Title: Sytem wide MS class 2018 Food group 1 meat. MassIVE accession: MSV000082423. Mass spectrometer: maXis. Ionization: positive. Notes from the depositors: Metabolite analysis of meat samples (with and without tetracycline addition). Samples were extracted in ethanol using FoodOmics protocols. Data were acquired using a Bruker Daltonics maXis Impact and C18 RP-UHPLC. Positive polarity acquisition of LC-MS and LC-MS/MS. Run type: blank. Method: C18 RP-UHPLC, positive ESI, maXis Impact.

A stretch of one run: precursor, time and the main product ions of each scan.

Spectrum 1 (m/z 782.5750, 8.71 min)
124.999 5%; 146.982 25%; 184.073 100%; 185.077 8%; 597.484 5%; 599.499 7%; 600.511 5%; 723.492 7%; 724.497 5%; 780.614 5%; 782.566 16%

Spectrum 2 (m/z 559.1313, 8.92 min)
559.132 100%; 559.419 5%

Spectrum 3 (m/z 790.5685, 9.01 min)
146.981 14%; 184.073 100%; 185.074 12%; 504.342 5%; 603.534 17%; 604.538 8%; 607.511 5%; 731.500 19%; 732.500 9%; 733.513 5%; 733.542 7%; 787.664 4%; 790.565 12%

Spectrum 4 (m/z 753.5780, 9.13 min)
124.998 2%; 146.983 5%; 184.073 100%; 185.075 4%; 570.522 10%; 693.484 5%; 694.505 8%; 695.518 4%; 753.588 11%

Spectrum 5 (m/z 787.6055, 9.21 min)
125.001 5%; 146.981 25%; 184.073 100%; 185.076 9%; 579.521 3%; 600.502 5%; 601.504 6%; 603.539 6%; 607.514 3%; 724.497 4%; 725.504 8%; 726.499 3%; 731.495 6%; 732.501 3%; 783.562 3%; 784.571 15%; 785.580 5%; 787.607 5%

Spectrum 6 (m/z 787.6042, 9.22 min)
86.097 4%; 124.999 4%; 146.981 20%; 184.073 100%; 185.077 5%; 578.516 4%; 579.528 4%; 600.503 6%; 601.506 7%; 603.531 5%; 724.496 4%; 725.498 8%; 726.501 4%; 731.506 4%; 783.572 3%; 784.574 14%; 785.582 6%; 787.607 3%

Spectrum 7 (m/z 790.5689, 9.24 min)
125.000 4%; 146.982 14%; 184.072 100%; 185.075 12%; 186.074 3%; 520.337 3%; 603.534 7%; 604.535 2%; 605.547 3%; 731.496 10%; 732.500 5%; 733.518 6%; 787.608 4%; 790.568 8%

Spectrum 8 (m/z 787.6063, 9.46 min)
86.097 2%; 124.999 2%; 146.982 10%; 184.073 100%; 185.076 6%; 522.355 2%; 578.524 2%; 579.527 2%; 600.508 2%; 601.507 3%; 603.535 2%; 724.498 2%; 725.499 4%; 726.506 1%; 783.566 2%; 783.600 2%; 784.575 8%; 787.604 6%

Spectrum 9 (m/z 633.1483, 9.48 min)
239.376 3%; 633.151 100%

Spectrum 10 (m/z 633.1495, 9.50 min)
226.952 2%; 633.151 100%

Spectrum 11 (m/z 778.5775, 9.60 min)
86.097 9%; 146.982 100%; 164.991 6%; 184.073 17%; 239.236 4%; 265.256 5%; 467.255 4%; 577.515 58%; 578.525 23%; 591.534 5%; 599.499 80%; 600.504 24%; 719.497 9%; 720.501 3%; 721.484 4%; 723.495 92%; 724.499 18%; 778.574 10%

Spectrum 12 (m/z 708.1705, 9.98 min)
200.951 15%; 226.951 11%; 708.169 100%
